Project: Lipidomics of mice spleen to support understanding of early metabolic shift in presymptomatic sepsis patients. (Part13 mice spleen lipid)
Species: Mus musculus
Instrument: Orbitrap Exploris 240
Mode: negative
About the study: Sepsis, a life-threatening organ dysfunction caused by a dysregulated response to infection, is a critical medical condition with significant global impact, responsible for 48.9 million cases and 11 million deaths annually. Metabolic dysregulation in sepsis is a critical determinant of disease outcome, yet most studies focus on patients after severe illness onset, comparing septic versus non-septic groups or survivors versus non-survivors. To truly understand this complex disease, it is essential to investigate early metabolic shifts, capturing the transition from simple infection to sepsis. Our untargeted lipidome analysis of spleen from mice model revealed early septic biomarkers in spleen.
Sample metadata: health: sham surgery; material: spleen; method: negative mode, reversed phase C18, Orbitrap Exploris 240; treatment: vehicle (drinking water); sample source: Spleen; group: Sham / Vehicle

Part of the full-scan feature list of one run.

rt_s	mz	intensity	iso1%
797	225.897	1.3e5	-
798	857.675	4.7e5	50
798	950.164	3.1e5	96
798	949.163	2.8e5	-
798	1041.204	2.0e5	64
798	1039.209	1.8e5	77
798	1318.275	1.5e5	-
799	770.570	7.9e5	53
799	842.628	7.5e5	47
799	920.643	4.6e5	50
799	1211.156	3.0e5	120
799	210.950	2.5e5	-
799	1034.186	1.8e5	-
799	261.892	1.7e5	-
799	1112.118	1.4e5	-
799	804.591	3.7e5	72
799	869.647	3.5e5	79
799	1239.169	3.1e5	-
799	868.643	1.6e5	-
799	494.106	1.5e5	-
800	219.845	3.1e5	-
801	688.588	5.7e5	42
801	678.558	2.5e5	-
801	492.109	1.7e5	-
801	446.905	1.4e5	-
801	215.869	1.3e5	-
801	207.837	2.2e5	-
801	705.578	2.1e5	-
801	502.137	2.1e5	-
801	504.135	1.8e5	-
801	205.840	1.7e5	-
802	1252.103	2.7e5	69
802	1235.159	2.3e5	-
802	1099.199	1.7e5	-
802	626.548	1.5e5	-
802	372.901	1.4e5	-
803	609.557	4.8e5	32
803	1238.165	3.3e5	-
803	1237.146	2.1e5	-
803	1116.058	2.0e5	-
803	1241.171	2.0e5	-
803	796.585	2.0e5	-
803	1250.105	1.8e5	-
803	599.528	1.6e5	-
803	1312.071	1.4e5	-
803	846.611	1.3e5	-
803	792.612	8.5e5	53
803	1161.219	6.7e5	99
803	221.025	3.2e5	-
803	1097.159	2.7e5	93
803	1174.191	2.3e5	-
803	847.612	1.5e5	-
803	202.073	1.3e5	-
803	1043.183	1.3e5	-
803	1132.136	1.3e5	-
804	1017.196	5.2e5	37
804	1160.054	4.8e5	112
804	1222.182	2.9e5	-
804	836.532	2.9e5	-
804	1158.176	2.4e5	-
804	1117.054	2.4e5	-
804	1242.073	1.9e5	91
804	982.535	1.8e5	-
804	997.077	1.6e5	-
804	616.224	1.3e5	-
804	1180.203	7.1e5	58
804	1162.053	6.5e5	100
804	914.550	4.9e5	52
804	843.659	4.4e5	64
804	954.125	3.7e5	59
804	1254.099	3.7e5	-
804	908.533	3.6e5	54
804	1170.083	3.5e5	102
804	1084.153	3.4e5	-
804	828.591	2.9e5	-
804	248.960	2.7e5	-
804	1152.022	2.7e5	62
804	976.520	2.5e5	-
804	1251.105	2.3e5	-
804	870.562	2.3e5	-
804	1150.026	2.0e5	93
804	860.599	1.5e5	-
804	1163.133	1.3e5	-
804	1242.167	1.3e5	-
805	1290.171	5.8e5	-
805	1066.134	4.0e5	57
805	863.551	2.0e5	-
805	343.994	1.5e5	-
805	217.866	1.2e5	-
806	1019.222	9.9e5	78
806	743.139	4.2e5	64
806	1294.164	2.8e5	-
806	808.586	2.3e5	66
806	995.259	8.1e5	78
806	607.328	1.4e5	-
807	1016.197	1.1e6	-
807	910.654	4.0e5	68
807	1178.776	3.3e5	79
807	502.137	1.5e5	-
808	818.627	3.6e5	50
808	692.339	7.4e5	35
808	226.966	1.7e5	-
809	1151.189	8.9e5	103
809	1110.117	8.9e5	93
809	1024.177	7.3e5	-
809	1038.198	6.4e5	72
809	1215.143	4.4e5	66
809	1204.099	3.1e5	102
809	378.918	2.9e5	-
809	624.557	2.2e5	-
809	316.948	1.4e5	-
809	796.587	1.3e5	-
809	514.893	1.3e5	-
810	972.188	6.6e5	-
810	1037.196	5.5e5	-
810	896.154	4.7e5	-
810	310.931	4.0e5	-
810	1101.172	3.2e5	72
810	1125.174	2.4e5	81
810	702.544	2.3e5	-
810	1011.131	2.1e5	-
810	1122.203	1.4e5	-
810	371.901	1.3e5	-
810	1055.091	2.7e5	81
810	508.875	1.4e5	-
811	894.657	3.1e5	79
812	593.122	1.1e6	55
812	833.188	6.0e5	62
812	868.643	5.3e5	41
812	1031.096	3.7e5	-
812	848.577	3.2e5	-
812	1265.228	3.1e5	105
812	1045.119	2.1e5	-
812	840.656	2.0e5	-
812	1379.222	1.7e5	-
812	446.905	1.3e5	-
812	1040.122	8.3e5	92
812	1032.092	6.7e5	67
812	235.926	3.9e5	-
812	864.536	1.6e5	-
813	297.153	1.9e5	-
813	1277.100	1.9e5	-
814	1108.115	4.6e5	-
814	796.546	4.1e5	-
814	1114.114	3.5e5	-
814	491.359	2.7e5	-
814	814.641	2.3e5	-
814	421.226	1.6e5	-
814	1128.174	1.0e6	76
814	872.683	4.0e5	-
814	949.163	3.6e5	67
814	1034.182	3.3e5	-
815	921.152	4.2e5	-
815	1010.131	4.0e5	-
816	847.645	9.4e5	68
816	1071.168	5.6e5	95
816	942.649	5.1e5	-
816	874.665	5.0e5	67
816	915.632	4.4e5	-
816	1061.638	3.6e5	-
816	1002.598	2.5e5	-
816	987.632	8.8e5	62
816	846.562	6.8e5	-
816	858.732	4.8e5	-
816	916.635	4.4e5	87
816	227.495	4.3e5	-
816	1198.286	3.8e5	-
816	1221.182	3.7e5	86
816	1251.195	2.8e5	-
817	1016.725	7.0e5	50
817	203.074	6.8e5	-
817	877.214	6.7e5	-
817	878.215	6.3e5	77
817	201.071	5.9e5	-
817	1055.619	5.5e5	75
817	1285.285	4.7e5	-
817	227.492	3.8e5	-
817	1325.192	3.6e5	74
817	1277.202	3.5e5	-
817	1159.164	3.3e5	64
817	941.636	3.2e5	-
818	1097.201	6.9e5	106
818	967.633	4.1e5	-
818	990.710	3.9e5	-
818	983.618	3.8e5	-
818	1062.641	2.3e5	-
818	1328.197	2.2e5	-
818	1010.636	1.9e5	-
818	860.638	7.5e5	47
818	861.183	6.0e5	67
818	1289.173	5.1e5	-
818	821.630	4.3e5	-
818	595.120	3.9e5	-
818	1270.219	2.8e5	60
818	961.616	2.8e5	-
819	908.228	4.4e5	-
819	834.621	4.1e5	58
819	864.184	2.1e5	-
819	640.129	2.0e5	-
819	1029.604	1.4e5	-
819	1012.131	1.3e5	-
820	1254.147	1.0e6	79
820	1099.196	9.1e5	84
820	1253.149	6.8e5	-
820	1252.148	4.7e5	-
820	730.572	4.4e5	-
820	937.109	2.8e5	-
820	1010.130	2.4e5	-
820	935.112	2.2e5	-
820	968.638	1.8e5	-
820	1315.158	1.7e5	-
820	1183.196	1.7e5	66
820	1152.188	6.5e5	-
820	729.474	2.0e5	-
820	609.557	1.3e5	-
821	1161.225	8.6e5	106
821	1159.238	4.9e5	107
821	1227.223	2.6e5	90
821	738.369	2.1e5	-
821	299.002	2.0e5	-
821	1214.150	2.0e5	113
821	928.625	1.5e5	-
821	740.367	1.4e5	-
821	206.973	1.1e6	-
821	1277.097	7.6e5	111
821	221.025	3.2e5	-
821	1292.171	3.1e5	70
821	221.842	1.6e5	-
821	1212.155	1.3e5	-
822	780.591	8.3e5	61
822	754.575	3.8e5	44
822	886.653	2.8e5	60
822	219.845	2.4e5	-
822	848.577	1.6e5	51
822	1325.105	1.4e5	-
822	1323.105	1.3e5	-
823	210.950	1.9e5	-
823	806.605	1.9e5	42
823	844.606	1.6e5	-
823	261.892	1.5e5	-
823	769.622	2.7e5	-
824	1076.117	5.9e5	79
824	1065.222	5.3e5	99
824	1074.114	4.3e5	104
824	1084.147	3.5e5	-
824	936.669	3.1e5	52
824	1207.058	2.8e5	50
824	1205.058	2.5e5	86
824	1295.113	1.6e5	93
824	1371.149	1.3e5	-
824	215.868	1.3e5	-
825	1066.088	1.7e5	101
825	1441.072	1.6e5	-
825	1450.972	1.6e5	79
825	910.653	1.9e5	40
825	1073.167	1.8e5	-
826	1040.122	5.9e5	84
826	1050.150	3.7e5	90
826	977.230	3.4e5	68
826	521.082	3.0e5	46
826	1032.091	2.7e5	69
826	964.210	2.4e5	-
826	861.183	2.2e5	77
826	1182.205	2.1e5	-
826	1030.092	2.0e5	81
826	715.572	1.7e5	-
826	1250.112	1.5e5	-
826	1174.199	1.4e5	-
826	1339.066	1.2e5	90
827	1029.159	9.7e5	45
827	1154.190	7.6e5	80
827	1390.002	3.5e5	71
827	1265.138	3.2e5	-
827	1428.120	2.3e5	-
827	1192.097	2.1e5	-
827	1388.004	1.9e5	116
827	661.109	1.5e5	-
827	1191.099	1.5e5	-
827	662.110	1.2e5	66
827	339.199	2.3e5	-
827	1176.103	1.8e5	64
827	205.840	1.7e5	-
827	1076.189	1.7e5	-
827	878.127	1.4e5	-
828	949.163	6.1e5	88
828	1077.188	2.3e5	57
828	207.837	1.8e5	-
828	1381.218	1.5e5	-
828	1174.110	1.5e5	80
828	1075.187	1.4e5	-
828	879.124	1.3e5	-
829	912.670	2.1e5	69
829	756.590	2.0e5	-
829	1323.105	1.9e5	110
829	226.966	1.3e5	-
829	628.544	9.3e5	41
829	664.589	8.9e5	55
829	655.563	8.2e5	43
829	772.586	4.7e5	54
829	1039.215	4.4e5	91
829	654.559	3.2e5	-
829	502.138	1.4e5	-
830	859.689	1.1e6	51
830	706.560	5.5e5	47
830	1101.254	5.1e5	86
830	1122.236	2.4e5	-
830	732.575	2.4e5	-
830	1010.130	2.1e5	81
830	1430.122	1.9e5	-
830	568.089	1.7e5	-
830	1012.201	1.6e5	-
830	808.666	1.5e5	-
830	1074.601	1.3e5	-
831	1092.222	9.5e5	-
831	1091.221	8.3e5	-
831	1094.220	7.9e5	76
831	990.646	6.1e5	63
831	1146.091	5.3e5	94
831	1173.225	4.7e5	-
831	1145.090	4.2e5	-
831	461.116	4.0e5	42
831	912.623	3.2e5	72
831	953.588	2.7e5	77
831	1379.107	2.6e5	129
831	939.644	2.5e5	-
831	1021.576	2.4e5	-
831	984.630	2.4e5	69
831	893.154	2.4e5	50
831	803.105	2.4e5	-
831	927.677	2.3e5	55
831	804.105	2.2e5	68
831	1193.098	2.0e5	-
831	1058.634	1.9e5	57
831	867.648	1.9e5	62
831	798.601	1.9e5	60
831	943.560	1.8e5	59
831	1398.032	1.7e5	114
831	1427.118	1.6e5	-
831	1114.228	1.6e5	-
831	906.634	1.6e5	-
831	938.632	1.6e5	-
831	607.328	1.4e5	-
831	1052.615	1.3e5	76
831	527.447	6.7e5	44
831	1247.218	3.4e5	113
831	1163.216	1.8e5	-
831	980.613	1.7e5	51
832	818.628	1.0e6	51
832	896.643	9.5e5	50
832	1383.872	1.7e5	82
832	1161.221	1.6e5	-
833	1263.138	4.0e5	113
833	1265.231	3.6e5	-
833	833.674	2.4e5	47
833	964.631	2.2e5	50
833	493.242	2.1e5	-
833	1431.118	1.8e5	65
833	703.582	5.5e5	-
833	769.463	4.4e5	-
833	804.581	3.0e5	-
833	848.613	2.2e5	71
833	1380.221	1.9e5	-
833	1382.217	1.3e5	-
834	806.607	5.7e5	68
834	1372.180	1.5e5	91
835	822.600	3.3e5	-
835	440.889	2.9e5	-
835	508.876	2.2e5	-
835	1332.161	7.3e5	59
835	1346.226	7.2e5	-
835	1341.192	7.0e5	-
835	654.560	5.0e5	-
835	790.145	4.1e5	-
835	1012.200	3.2e5	-
835	1260.287	2.5e5	119
835	1343.193	2.5e5	-
835	1351.170	2.0e5	123
836	952.234	7.0e5	87
836	951.233	6.8e5	-
836	1037.234	5.7e5	97
836	201.071	3.8e5	-
836	1364.143	3.3e5	82
836	1013.199	3.3e5	-
836	288.936	3.2e5	-
836	1011.199	3.0e5	-
836	803.107	2.3e5	-
836	362.940	2.0e5	-
836	1375.183	1.9e5	-
837	1347.229	9.8e5	87
837	521.082	8.5e5	44
837	1273.304	8.0e5	-
837	378.918	5.3e5	-
837	1281.097	5.2e5	-
837	203.074	5.0e5	-
837	1101.258	4.9e5	-
837	1103.251	4.5e5	-
837	1361.295	3.0e5	82
837	935.110	2.9e5	82
837	227.493	2.6e5	-
837	913.662	5.0e5	42
